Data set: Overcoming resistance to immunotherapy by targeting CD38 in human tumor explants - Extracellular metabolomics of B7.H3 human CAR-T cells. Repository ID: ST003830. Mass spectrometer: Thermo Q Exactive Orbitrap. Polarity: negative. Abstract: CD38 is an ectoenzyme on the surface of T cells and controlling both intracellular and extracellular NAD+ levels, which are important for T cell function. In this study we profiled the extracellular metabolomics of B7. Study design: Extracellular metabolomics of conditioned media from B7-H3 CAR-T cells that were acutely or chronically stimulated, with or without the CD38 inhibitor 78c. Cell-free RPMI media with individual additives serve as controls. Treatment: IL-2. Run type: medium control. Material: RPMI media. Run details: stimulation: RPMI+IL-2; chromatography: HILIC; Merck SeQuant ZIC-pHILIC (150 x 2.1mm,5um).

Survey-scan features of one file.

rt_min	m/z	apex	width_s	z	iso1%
9.27	323.078	2.5e6	10	1	13
9.27	333.110	2.4e6	8	1	15
9.27	350.077	2.2e6	10	-	-
9.27	495.163	1.9e6	7	1	22
9.27	101.072	1.7e6	10	-	-
9.27	290.087	1.3e6	11	-	-
9.27	239.064	1.2e6	9	-	-
9.27	145.108	1.2e6	11	-	-
9.27	378.084	1.1e6	9	-	-
9.27	348.074	1.0e6	14	-	-
9.27	333.063	9.4e5	10	-	-
9.27	135.045	9.3e5	96	-	-
9.27	322.083	8.0e5	9	-	-
9.27	187.072	7.3e5	6	-	-
9.27	332.114	6.3e5	6	-	-
9.27	425.110	5.5e5	9	-	-
9.27	494.166	4.4e5	6	-	-
9.27	315.100	4.4e5	6	-	-
9.27	127.046	4.4e5	8	-	-
9.27	336.093	4.2e5	11	-	-
9.27	403.102	4.2e5	6	-	-
9.27	571.149	3.6e5	7	-	-
9.27	163.112	3.6e5	15	-	-
9.27	497.136	3.5e5	8	-	-
9.27	373.068	3.5e5	7	-	-
9.27	471.078	3.4e5	14	-	-
9.27	347.061	3.3e5	16	-	-
9.27	154.050	3.3e5	11	-	-
9.27	151.040	2.7e5	22	-	-
9.27	627.222	2.6e5	7	-	-
9.27	128.071	2.4e5	8	-	-
9.29	114.056	2.6e6	39	-	-
9.29	319.027	8.1e5	7	-	-
9.29	459.169	7.7e5	10	-	-
9.29	361.058	5.8e5	9	-	-
9.29	362.090	5.3e5	11	-	-
9.29	481.147	5.2e5	7	-	-
9.29	335.078	4.5e5	14	-	-
9.29	126.019	4.4e5	14	-	-
9.29	277.037	4.0e5	11	-	-
9.29	144.066	3.4e5	25	-	-
9.29	168.066	3.2e5	7	-	-
9.29	360.010	3.1e5	9	-	-
9.29	156.066	3.0e5	11	-	-
9.31	320.067	1.9e6	11	-	-
9.31	329.086	1.4e6	10	-	-
9.31	125.035	1.4e6	10	-	-
9.31	165.019	1.3e6	17	-	-
9.31	449.122	9.5e5	8	-	-
9.31	181.038	8.5e5	10	-	-
9.31	121.029	8.1e5	60	-	-
9.31	275.088	6.4e5	9	-	-
9.31	217.082	5.8e5	9	-	-
9.31	247.093	5.8e5	11	-	-
9.31	454.137	4.4e5	7	-	-
9.31	289.067	4.4e5	10	-	-
9.31	180.066	3.8e5	15	-	-
9.31	84.045	3.2e5	16	-	-
9.31	377.088	3.0e5	15	-	-
9.31	448.125	2.7e5	5	-	-
9.31	365.089	2.6e5	11	-	-
9.33	109.040	2.3e6	10	-	-
9.33	481.163	1.6e6	10	1	20
9.33	99.045	1.3e6	33	-	-
9.33	130.998	9.2e5	19	-	-
9.33	395.063	8.4e5	8	-	-
9.33	183.017	7.4e5	10	-	-
9.33	188.104	7.3e5	9	-	-
9.33	349.077	6.8e5	13	-	-
9.33	267.047	6.6e5	10	-	-
9.33	507.127	6.6e5	8	-	-
9.33	215.067	5.6e5	7	-	-
9.33	123.008	5.3e5	22	-	-
9.33	259.056	5.1e5	7	-	-
9.33	144.030	4.5e5	22	-	-
9.33	372.970	3.9e5	8	-	-
9.33	229.044	3.9e5	13	-	-
9.33	285.095	3.6e5	6	-	-
9.33	298.028	3.3e5	6	-	-
9.33	567.118	3.2e5	7	-	-
9.33	377.001	3.2e5	9	-	-
9.33	359.070	3.1e5	7	-	-
9.33	394.067	2.8e5	7	-	-
9.33	173.045	2.7e5	24	-	-
9.33	147.018	2.4e5	17	-	-
9.35	100.040	1.9e6	16	-	-
9.35	292.058	8.7e5	8	-	-
9.35	218.066	7.4e5	9	-	-
9.35	145.042	7.0e5	10	-	-
9.35	189.040	6.9e5	11	-	-
9.35	126.056	6.5e5	23	-	-
9.35	245.077	5.6e5	9	-	-
9.35	87.045	5.4e5	22	-	-
9.35	307.047	5.3e5	24	-	-
9.35	458.125	4.3e5	7	-	-
9.35	399.094	4.1e5	6	-	-
9.35	405.067	3.2e5	7	-	-
9.35	293.996	3.2e5	9	-	-
9.35	191.024	2.4e5	11	-	-
9.36	319.078	1.0e6	8	-	-
9.36	294.993	9.8e5	9	-	-
9.36	299.024	8.3e5	7	-	-
9.36	97.029	7.5e5	68	-	-
9.36	337.088	7.2e5	7	-	-
9.36	176.056	5.7e5	14	-	-
9.36	291.083	2.8e5	18	-	-
9.38	175.014	8.7e5	5	-	-
9.38	348.061	8.3e5	13	-	-
9.38	203.067	5.1e5	13	-	-
9.38	467.148	4.7e5	5	-	-
9.38	318.051	3.1e5	10	-	-
9.38	460.109	2.8e5	5	-	-
9.38	342.067	2.7e5	7	-	-
9.38	229.082	2.6e5	29	-	-
9.40	299.097	2.6e6	8	1	12
9.40	145.057	1.8e6	3	-	-
9.40	208.985	8.7e5	10	-	-
9.40	311.109	8.0e5	10	-	-
9.40	257.077	5.5e5	8	-	-
9.40	108.045	5.3e5	39	-	-
9.40	315.071	3.9e5	6	-	-
9.40	175.085	3.8e5	16	-	-
9.40	445.090	3.1e5	7	-	-
9.40	271.003	2.7e5	6	-	-
9.42	343.076	9.3e5	8	-	-
9.42	329.032	8.9e5	10	-	-
9.42	333.026	8.7e5	29	-	-
9.42	98.024	8.0e5	40	-	-
9.42	300.039	8.0e5	9	-	-
9.42	345.026	6.0e5	11	-	-
9.42	450.105	4.1e5	8	-	-
9.42	341.072	4.0e5	15	-	-
9.42	96.009	3.9e5	33	-	-
9.42	453.131	2.5e5	7	-	-
9.44	319.047	9.7e5	13	-	-
9.44	323.072	6.3e5	6	-	-
9.44	305.062	6.3e5	8	-	-
9.44	111.020	5.2e5	11	-	-
9.44	391.032	5.2e5	11	-	-
9.44	357.027	5.1e5	9	-	-
9.44	325.041	4.5e5	16	-	-
9.44	344.043	3.4e5	13	-	-
9.44	278.042	2.9e5	9	-	-
9.44	391.051	2.7e5	11	-	-
9.44	390.048	2.4e5	13	-	-
9.44	355.979	2.4e5	17	-	-
9.46	153.028	2.1e6	10	-	-
9.46	201.021	1.5e6	10	-	-
9.46	285.081	1.4e6	10	-	-
9.46	335.042	1.3e6	13	1	13
9.46	95.025	1.1e6	10	-	-
9.46	374.053	9.5e5	10	-	-
9.46	346.046	9.5e5	10	-	-
9.46	132.043	8.1e5	8	-	-
9.46	253.001	8.0e5	15	-	-
9.46	356.975	7.9e5	17	1	18
9.46	222.043	5.6e5	11	-	-
9.46	437.019	5.3e5	8	-	-
9.46	200.024	5.2e5	7	-	-
9.46	322.021	4.2e5	8	-	-
9.46	355.051	4.1e5	20	-	-
9.46	307.030	4.0e5	10	-	-
9.46	442.120	3.5e5	8	-	-
9.46	373.057	3.0e5	13	-	-
9.46	344.031	2.7e5	11	-	-
9.46	169.002	2.7e5	7	-	-
9.46	328.035	2.7e5	9	-	-
9.46	283.263	2.6e5	13	-	-
9.46	443.078	2.5e5	16	-	-
9.48	329.060	1.4e6	9	-	-
9.48	383.046	1.1e6	22	-	-
9.48	278.051	7.2e5	11	-	-
9.48	278.001	7.1e5	13	-	-
9.48	123.902	5.6e5	37	-	-
9.48	365.036	5.6e5	14	-	-
9.48	372.030	5.4e5	8	-	-
9.48	189.004	5.3e5	15	-	-
9.48	188.019	3.7e5	11	-	-
9.48	361.022	3.0e5	13	-	-
9.50	175.018	1.9e6	11	-	-
9.50	368.055	1.8e6	20	1	28
9.50	373.038	1.3e6	9	-	-
9.50	452.095	1.2e6	15	1	20
9.50	309.080	1.0e6	23	-	-
9.50	197.006	4.7e5	10	-	-
9.50	234.991	3.5e5	15	-	-
9.50	175.042	3.4e5	13	-	-
9.50	275.021	2.7e5	22	-	-
9.50	272.077	2.6e5	30	-	-
9.50	364.041	2.5e5	15	-	-
9.50	345.063	2.4e5	7	-	-
9.52	309.046	1.1e6	20	-	-
9.52	432.673	5.8e5	14	2	45
9.52	337.077	5.4e5	12	-	-
9.52	432.923	4.9e5	14	-	-
9.52	577.901	3.9e5	14	-	-
9.52	123.056	3.3e5	35	-	-
9.52	350.049	2.5e5	11	-	-
9.54	346.137	4.4e5	12	-	-
9.56	866.858	1.0e6	18	2	55
